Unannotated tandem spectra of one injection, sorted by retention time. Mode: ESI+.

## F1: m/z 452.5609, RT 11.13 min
MZ | 184.884 | 413.255 | 253.877 | 257.109 | 371.165 | 385.146 | 435.189 | 438.279 | 98.950 | 252.872 | 450.297 | 321.352 | 304.269 | 433.998
I(rel) | 100.00 | 81.84 | 69.73 | 66.67 | 66.67 | 62.11 | 62.11 | 62.11 | 57.58 | 57.58 | 57.58 | 56.05 | 53.03 | 53.03

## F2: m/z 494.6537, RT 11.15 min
MZ | 226.950 | 455.310 | 362.924 | 456.317 | 452.480 | 492.547 | 270.318 | 158.961 | 228.228 | 453.490 | 492.318 | 242.280 | 463.279 | 194.126
I(rel) | 100.00 | 31.40 | 22.20 | 16.68 | 15.63 | 14.45 | 12.35 | 11.56 | 9.59 | 9.46 | 9.20 | 8.28 | 7.75 | 6.97

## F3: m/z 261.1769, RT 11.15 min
MZ | 259.111 | 182.851 | 259.285 | 197.065 | 259.025 | 259.152 | 215.137
I(rel) | 100.00 | 63.50 | 63.50 | 47.04 | 45.87 | 44.69 | 41.17

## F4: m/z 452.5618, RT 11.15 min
MZ | 385.178 | 210.221 | 102.092 | 437.364 | 254.278 | 189.014 | 432.268 | 228.226 | 256.261 | 449.346 | 450.251 | 259.025 | 298.308 | 450.458
I(rel) | 100.00 | 85.70 | 80.36 | 78.55 | 76.79 | 74.97 | 74.97 | 73.21 | 71.45 | 71.45 | 71.45 | 66.06 | 66.06 | 66.06

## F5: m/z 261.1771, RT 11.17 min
MZ | 259.078 | 243.140 | 187.049 | 190.928 | 258.285 | 220.867 | 190.978 | 259.152 | 136.909 | 182.096
I(rel) | 100.00 | 55.91 | 51.61 | 51.61 | 47.30 | 43.03 | 41.93 | 41.93 | 39.78 | 38.72

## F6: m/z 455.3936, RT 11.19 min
MZ | 452.481 | 453.484 | 413.259 | 453.782 | 385.237 | 238.993 | 414.983 | 452.801 | 228.229 | 256.265 | 320.857 | 453.208 | 152.154 | 312.324
I(rel) | 100.00 | 88.47 | 26.77 | 23.05 | 20.82 | 19.70 | 17.09 | 16.73 | 16.35 | 16.35 | 16.35 | 16.35 | 15.98 | 15.98

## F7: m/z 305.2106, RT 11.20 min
MZ | 303.101 | 263.124 | 216.901 | 303.173 | 167.172 | 224.218 | 292.956 | 200.829 | 305.208
I(rel) | 100.00 | 58.05 | 47.31 | 45.16 | 44.09 | 41.92 | 39.77 | 37.63 | 37.63

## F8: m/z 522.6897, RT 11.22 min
MZ | 520.579 | 320.862 | 388.850 | 483.339 | 480.508 | 485.277 | 519.829 | 519.348 | 158.969 | 518.355 | 330.855 | 441.298 | 271.319 | 352.112
I(rel) | 100.00 | 30.69 | 30.26 | 26.76 | 25.88 | 22.36 | 22.36 | 21.93 | 21.50 | 21.05 | 19.31 | 19.31 | 18.43 | 18.43

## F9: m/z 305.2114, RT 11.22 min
MZ | 235.123 | 303.144 | 172.112 | 303.105
I(rel) | 100.00 | 54.44 | 46.65 | 35.55

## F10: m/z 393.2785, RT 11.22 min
MZ | 391.203 | 226.948 | 158.961 | 391.280 | 329.239 | 259.012 | 190.979 | 390.312 | 80.887 | 323.254 | 199.962 | 390.945 | 228.232 | 172.996
I(rel) | 100.00 | 96.18 | 88.70 | 67.46 | 65.00 | 63.72 | 58.71 | 57.48 | 56.24 | 53.74 | 48.73 | 47.49 | 44.99 | 43.76

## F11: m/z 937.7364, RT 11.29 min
MZ | 554.256 | 226.949 | 494.230 | 526.256 | 455.308 | 555.254 | 770.844 | 920.569 | 553.241 | 640.287 | 628.289 | 579.255 | 508.593 | 550.245
I(rel) | 100.00 | 96.49 | 50.54 | 48.79 | 38.94 | 31.94 | 31.94 | 30.18 | 29.12 | 29.12 | 25.27 | 24.56 | 23.16 | 23.16

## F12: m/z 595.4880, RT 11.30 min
MZ | 497.278 | 498.285 | 226.948 | 158.963 | 553.332 | 362.924 | 456.843 | 253.872 | 270.082 | 200.951 | 320.855 | 485.360 | 340.365 | 592.523
I(rel) | 100.00 | 49.12 | 30.18 | 19.38 | 17.85 | 16.74 | 14.10 | 13.22 | 13.00 | 12.34 | 12.34 | 12.12 | 11.23 | 10.79

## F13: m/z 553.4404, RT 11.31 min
MZ | 497.281 | 498.284 | 508.543 | 509.552 | 499.284 | 551.355 | 441.214 | 550.632 | 551.634
I(rel) | 100.00 | 45.12 | 18.74 | 12.02 | 8.75 | 7.67 | 5.79 | 5.21 | 5.21

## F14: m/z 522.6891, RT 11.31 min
MZ | 520.608 | 455.314 | 270.310 | 520.577 | 485.364 | 413.932 | 245.096 | 454.363 | 216.924 | 472.869 | 184.885 | 222.978 | 388.844 | 320.865
I(rel) | 100.00 | 96.08 | 78.43 | 67.66 | 58.81 | 55.87 | 50.00 | 50.00 | 49.02 | 48.04 | 47.06 | 47.06 | 45.11 | 44.13

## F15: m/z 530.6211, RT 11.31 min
MZ | 226.951 | 362.925 | 528.556 | 227.960 | 429.259 | 430.905 | 292.920 | 339.887 | 451.775 | 146.908 | 365.149 | 231.207 | 343.142 | 288.150
I(rel) | 100.00 | 41.88 | 39.79 | 25.65 | 25.65 | 24.62 | 24.08 | 24.08 | 23.57 | 23.04 | 22.52 | 21.99 | 21.99 | 21.47

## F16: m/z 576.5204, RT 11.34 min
MZ | 520.358 | 475.298 | 363.173 | 307.111 | 476.305 | 364.175 | 251.046 | 521.354 | 252.052 | 419.233 | 308.110 | 365.175 | 522.362 | 226.959
I(rel) | 100.00 | 63.43 | 56.98 | 48.66 | 29.30 | 28.49 | 26.95 | 23.56 | 12.43 | 12.31 | 11.02 | 10.55 | 7.62 | 7.39

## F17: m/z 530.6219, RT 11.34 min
MZ | 226.951 | 158.964 | 362.936 | 227.960 | 261.080 | 232.213 | 430.931 | 510.842 | 307.111 | 454.283 | 528.560 | 463.373 | 465.791 | 333.167
I(rel) | 100.00 | 50.00 | 43.97 | 26.29 | 23.28 | 22.84 | 22.84 | 21.98 | 20.69 | 20.26 | 19.83 | 19.40 | 19.40 | 18.97

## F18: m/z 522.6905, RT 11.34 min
MZ | 320.866 | 184.885 | 455.309 | 519.394 | 520.585 | 272.328 | 485.784 | 490.938 | 419.233 | 483.282 | 489.819 | 222.144 | 519.342 | 175.142
I(rel) | 100.00 | 93.47 | 93.47 | 79.23 | 76.59 | 72.71 | 63.65 | 63.65 | 62.35 | 58.41 | 57.15 | 55.85 | 55.85 | 54.53

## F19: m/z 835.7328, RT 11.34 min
MZ | 226.952 | 702.867 | 362.924 | 430.909 | 158.964 | 227.951 | 566.889 | 634.881 | 211.114 | 431.936 | 107.067 | 363.192 | 567.902 | 336.929
I(rel) | 100.00 | 21.20 | 14.25 | 11.46 | 10.37 | 9.59 | 9.44 | 8.83 | 8.20 | 8.20 | 8.05 | 8.05 | 7.74 | 7.59

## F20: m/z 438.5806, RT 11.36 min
MZ | 371.163 | 242.930 | 412.900 | 214.251 | 436.163 | 165.028 | 349.247 | 432.447 | 337.938 | 242.307 | 226.951 | 301.179 | 184.884 | 242.279
I(rel) | 100.00 | 50.45 | 47.71 | 45.87 | 45.87 | 44.94 | 44.94 | 44.94 | 44.05 | 43.13 | 42.21 | 42.21 | 41.28 | 41.28

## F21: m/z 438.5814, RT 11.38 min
MZ | 372.245 | 315.261 | 267.307 | 185.938 | 436.324 | 399.347 | 159.001 | 369.086 | 435.431 | 173.057 | 301.242 | 433.850 | 116.084 | 157.130
I(rel) | 100.00 | 94.72 | 91.23 | 89.49 | 87.69 | 85.95 | 82.46 | 80.72 | 78.92 | 77.18 | 75.44 | 75.44 | 73.69 | 71.95

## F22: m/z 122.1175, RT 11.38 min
MZ | 107.098 | 106.089 | 120.104 | 64.977 | 103.978 | 112.890 | 107.065 | 108.105 | 78.064 | 93.096
I(rel) | 100.00 | 93.48 | 24.88 | 23.88 | 22.87 | 22.38 | 20.89 | 19.89 | 18.90 | 18.90

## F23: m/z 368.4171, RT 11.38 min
MZ | 366.221 | 184.932 | 324.097 | 224.976 | 252.936 | 205.139 | 221.141 | 265.715 | 203.089 | 267.232 | 306.150
I(rel) | 100.00 | 76.78 | 46.58 | 43.13 | 41.40 | 40.52 | 38.80 | 37.95 | 37.09 | 32.77 | 31.04

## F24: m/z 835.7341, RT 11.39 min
MZ | 227.004 | 158.999 | 703.023 | 635.012 | 363.009 | 567.019 | 508.674 | 295.005 | 291.179 | 704.034 | 251.269 | 299.277 | 472.984 | 307.200
I(rel) | 100.00 | 33.13 | 26.78 | 19.02 | 17.79 | 17.59 | 15.33 | 13.09 | 12.48 | 11.66 | 11.25 | 11.04 | 10.84 | 10.63

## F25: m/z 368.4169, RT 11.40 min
MZ | 366.316 | 177.203 | 314.816 | 215.131 | 265.278 | 225.154 | 227.019 | 130.047 | 98.102 | 323.762 | 327.352 | 329.395 | 203.157 | 222.091
I(rel) | 100.00 | 63.13 | 57.91 | 48.41 | 47.36 | 45.26 | 45.26 | 42.11 | 38.94 | 38.94 | 38.94 | 37.89 | 36.84 | 36.84

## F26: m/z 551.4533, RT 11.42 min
MZ | 508.783 | 509.790 | 481.485 | 465.744 | 227.055 | 549.835 | 549.653 | 243.286 | 549.109 | 487.591 | 122.147 | 135.175 | 249.268 | 528.343
I(rel) | 100.00 | 39.67 | 15.83 | 14.42 | 12.63 | 12.28 | 11.39 | 10.14 | 9.61 | 9.25 | 8.72 | 8.72 | 8.72 | 8.72

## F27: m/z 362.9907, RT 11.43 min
MZ | 227.003 | 159.001 | 361.233 | 361.275 | 105.859 | 91.014 | 295.004 | 151.021 | 158.912 | 229.105 | 293.029 | 198.015 | 228.004 | 90.997
I(rel) | 100.00 | 60.60 | 9.64 | 8.39 | 7.14 | 7.01 | 6.88 | 6.76 | 6.38 | 6.38 | 6.13 | 5.63 | 5.51 | 5.00

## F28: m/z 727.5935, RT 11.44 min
MZ | 685.599 | 686.596 | 227.009 | 159.003 | 252.937 | 311.262 | 687.600 | 315.261 | 373.196 | 166.168 | 277.244 | 496.389 | 684.956 | 295.008
I(rel) | 100.00 | 83.87 | 45.02 | 36.50 | 36.50 | 29.86 | 27.49 | 25.60 | 25.60 | 24.18 | 23.21 | 23.21 | 21.79 | 21.32

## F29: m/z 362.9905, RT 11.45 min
MZ | 226.950 | 158.962 | 361.151 | 360.292 | 290.108 | 318.875 | 360.171 | 129.988 | 237.108 | 210.143 | 263.131 | 318.797 | 160.968 | 292.955
I(rel) | 100.00 | 64.21 | 23.85 | 13.20 | 8.75 | 7.95 | 7.79 | 7.31 | 7.15 | 6.99 | 6.99 | 6.84 | 6.52 | 6.52

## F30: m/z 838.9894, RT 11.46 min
MZ | 226.949 | 566.889 | 430.910 | 702.867 | 634.868 | 770.863 | 362.918 | 294.938 | 158.963 | 537.913 | 836.591 | 579.294 | 494.570 | 223.150
I(rel) | 100.00 | 25.20 | 18.49 | 18.49 | 18.16 | 15.05 | 14.56 | 13.59 | 12.77 | 11.29 | 10.64 | 9.17 | 8.67 | 8.02

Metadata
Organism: Cyanobacteria
MS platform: maXis
Preparation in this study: Cyanobacterial extracts fractionated in 96-well plates, analyzed by LC-ESI-qToF MS/MS on a maXis instrument.
Method: LC-ESI-qToF MS/MS, maXis
Project: Cyanobacteria
MassIVE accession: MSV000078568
